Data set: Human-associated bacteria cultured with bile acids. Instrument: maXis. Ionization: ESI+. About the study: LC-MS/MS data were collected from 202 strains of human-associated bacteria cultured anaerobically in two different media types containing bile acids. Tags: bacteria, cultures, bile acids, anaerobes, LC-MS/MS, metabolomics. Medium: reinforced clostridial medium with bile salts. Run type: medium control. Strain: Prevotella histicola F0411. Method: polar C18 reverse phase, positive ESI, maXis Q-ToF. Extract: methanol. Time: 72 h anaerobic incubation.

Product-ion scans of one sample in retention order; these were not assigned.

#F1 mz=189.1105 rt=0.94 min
84.0613 43
85.0658 4
86.0774 100
87.0807 5
100.0593 4
110.0544 13
118.0493 6
120.0637 11
130.0717 5

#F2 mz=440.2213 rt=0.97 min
84.0255 4
86.0771 5
110.0525 6
112.0714 7
115.0696 11
120.0632 4
127.0703 5
129.0851 7
140.0674 7
143.0654 4
145.0806 4
155.0648 7
158.0788 10
175.1042 8
212.1272 8
238.1107 4
255.1350 44
256.1349 6
266.1060 6
312.1592 8
423.1874 4
440.2212 100

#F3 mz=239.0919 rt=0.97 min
84.0606 7
91.0352 14
110.0541 6
119.0315 19
123.0269 34
129.0868 6
136.0595 100
137.0639 9
147.0291 13
165.0404 32
182.0688 8

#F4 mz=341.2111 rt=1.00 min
84.0247 26
84.0607 77
86.0768 47
110.0534 98
112.0676 15
113.0572 14
120.0634 14
127.0741 11
129.0860 63
130.0696 21
136.0520 29
147.0978 34
152.0648 11
155.0663 13
178.1193 20
187.0921 13
226.1439 23
227.0968 14
244.1214 17
244.1559 100
245.1594 15
341.2087 22

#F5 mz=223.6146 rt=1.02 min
82.0457 5
84.0610 62
85.0656 5
86.0770 4
104.0340 11
110.0539 7
115.0694 5
116.0529 18
127.0683 6
129.0862 100
130.0875 11
178.0570 5

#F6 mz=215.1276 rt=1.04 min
84.0605 16
110.0525 7
116.0536 100
125.0537 18
129.0847 4

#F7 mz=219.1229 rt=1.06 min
84.0603 21
86.0767 100
87.0801 4
110.0525 25
112.0719 5
127.0685 5
128.0913 5
130.0510 4
132.0842 18
173.1155 10

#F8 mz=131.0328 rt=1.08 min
77.0180 45
78.0218 8
84.0228 4
95.0307 12
102.0260 8
103.0362 100
104.0392 6
105.0265 15

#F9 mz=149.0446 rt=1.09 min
77.0182 22
79.0338 33
81.0148 4
84.0226 5
91.0341 20
93.0503 6
95.0301 15
102.0296 4
103.0360 100
104.0383 9
105.0275 12
107.0316 7

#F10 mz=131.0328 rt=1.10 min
77.0178 53
95.0301 17
102.0278 5
103.0358 100
104.0387 13
105.0259 7

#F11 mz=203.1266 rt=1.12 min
83.9567 5
84.0621 20
86.0767 100
88.0584 5
91.0373 5
93.0495 5
95.0416 5
110.0514 4
112.0941 5
120.0643 15
127.9862 4
129.9655 5
132.0856 25
132.1123 7
139.0681 5
142.0493 4
152.0643 5
161.0589 6
175.0196 5
185.0335 4
196.0664 5
201.1111 5

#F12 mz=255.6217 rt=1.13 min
83.0403 9
84.0629 10
86.0764 8
110.0546 54
112.0692 12
116.0544 27
120.0624 21
127.0711 9
128.0906 8
129.0869 16
136.0621 13
143.0410 12
166.0461 22
167.1008 9
178.0855 10
194.1160 12
195.1000 100
196.1044 12
197.1146 12
206.0828 11
212.1190 10
251.1395 10
